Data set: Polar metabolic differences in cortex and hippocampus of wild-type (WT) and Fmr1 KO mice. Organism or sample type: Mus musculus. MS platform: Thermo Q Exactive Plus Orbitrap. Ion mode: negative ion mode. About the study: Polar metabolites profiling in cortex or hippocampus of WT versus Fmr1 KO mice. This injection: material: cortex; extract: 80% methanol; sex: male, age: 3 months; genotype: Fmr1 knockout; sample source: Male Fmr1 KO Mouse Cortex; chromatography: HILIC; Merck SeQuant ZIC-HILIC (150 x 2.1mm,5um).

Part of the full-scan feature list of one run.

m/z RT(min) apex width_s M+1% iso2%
106.040 11.99 7.1e5 15 - -
521.984 12.01 5.2e5 20 12 -
579.028 12.01 5.0e5 17 19 -
129.018 12.01 5.0e5 19 6 -
237.007 12.01 3.8e5 16 7 5
89.023 12.06 3.6e6 23 - -
94.979 12.09 1.9e6 15 - -
78.958 12.16 6.2e5 9 - -
94.979 12.18 1.9e6 6 - -
96.968 12.26 6.8e5 10 - -
106.040 12.28 9.8e5 15 6 -
78.958 12.28 5.8e5 6 - -
107.035 12.28 3.8e5 17 - -
112.050 12.31 4.9e5 6 - -
96.968 12.38 6.3e5 6 - -
89.023 12.40 3.3e6 22 - -
112.050 12.45 5.8e5 4 - -
96.968 12.57 6.1e5 13 - -
112.050 12.57 4.5e5 6 - -
174.040 12.60 5.6e5 119 8 -
110.024 12.60 4.0e5 4 - -
320.062 12.62 4.7e6 16 12 2
240.051 12.62 1.1e6 16 11 1
342.044 12.62 4.3e5 16 11 3
302.052 12.62 3.6e6 16 12 2
145.097 12.64 2.8e6 23 0 -
94.979 12.64 2.2e6 12 - -
89.023 12.69 3.3e6 15 - -
96.968 12.72 5.3e5 4 - -
94.979 12.79 2.1e6 6 - -
96.968 12.81 5.6e5 7 - -
89.023 12.84 3.1e6 6 - -
112.050 12.84 4.7e5 6 - -
78.958 12.86 4.7e5 13 - -
107.035 12.89 3.7e5 4 - -
76.969 12.91 8.1e5 87 - -
89.023 12.93 3.0e6 4 - -
89.023 13.01 3.1e6 6 - -
106.040 13.01 5.3e5 13 - -
102.055 13.08 6.6e5 48 - -
112.050 13.08 5.5e5 13 - -
94.979 13.10 2.2e6 28 - -
78.958 13.10 3.8e5 6 - -
96.968 13.18 5.0e5 6 - -
131.081 13.20 1.1e6 16 6 2
173.104 13.23 3.5e6 26 7 -
106.040 13.23 8.0e5 7 - -
154.946 13.30 8.2e5 165 - -
89.023 13.35 3.3e6 15 - -
112.050 13.37 5.1e5 10 5 -
106.040 13.39 1.5e6 10 - -
78.958 13.39 4.1e5 7 - -
94.979 13.42 2.3e6 10 - -
94.979 13.52 2.2e6 15 - -
78.958 13.54 3.8e5 6 - -
96.968 13.59 4.2e5 12 - -
106.040 13.61 1.6e6 7 5 1
107.035 13.61 5.8e5 13 - -
109.039 13.61 4.1e5 15 - -
89.023 13.64 2.8e6 20 - -
112.050 13.64 4.8e5 10 - -
96.968 13.76 3.8e5 13 - -
78.958 13.78 3.6e5 7 - -
106.040 13.90 1.6e6 9 5 2
107.035 13.90 5.9e5 12 4 -
96.968 14.05 3.6e5 18 - -
112.936 14.07 4.9e5 20 - -
89.023 14.15 2.9e6 18 - -
78.958 14.22 3.1e5 7 - -
94.979 14.27 2.2e6 32 - -
102.055 14.27 6.9e5 69 - -
76.969 14.29 8.2e5 175 - -
112.050 14.29 5.4e5 12 - -
106.040 14.32 1.4e6 6 - -
107.035 14.32 5.7e5 6 - -
166.053 14.37 3.6e5 74 - -
112.050 14.44 5.5e5 18 - -
78.958 14.44 3.1e5 28 - -
89.023 14.51 2.7e6 10 - -
94.979 14.66 2.1e6 7 - -
112.050 14.66 5.0e5 6 6 -
106.040 14.68 1.5e6 9 - -
109.040 14.68 4.0e5 9 - -
132.056 14.68 3.4e5 20 6 -
89.023 14.78 2.8e6 16 - -
166.053 14.90 3.7e5 15 - -
112.050 15.05 5.7e5 6 - -
89.023 15.07 2.9e6 31 - -
106.040 15.12 1.1e6 6 7 -
107.035 15.12 4.8e5 19 - -
109.039 15.12 3.4e5 22 - -
112.050 15.20 4.8e5 6 - -
106.040 15.22 7.0e5 6 - -
166.053 15.22 4.1e5 31 - -
112.050 15.27 4.4e5 9 - -
154.946 15.32 6.8e5 51 - -
106.040 15.34 8.9e5 7 - -
89.023 15.44 2.6e6 7 - -
106.040 15.44 7.9e5 7 - -
102.055 15.46 6.6e5 42 5 -
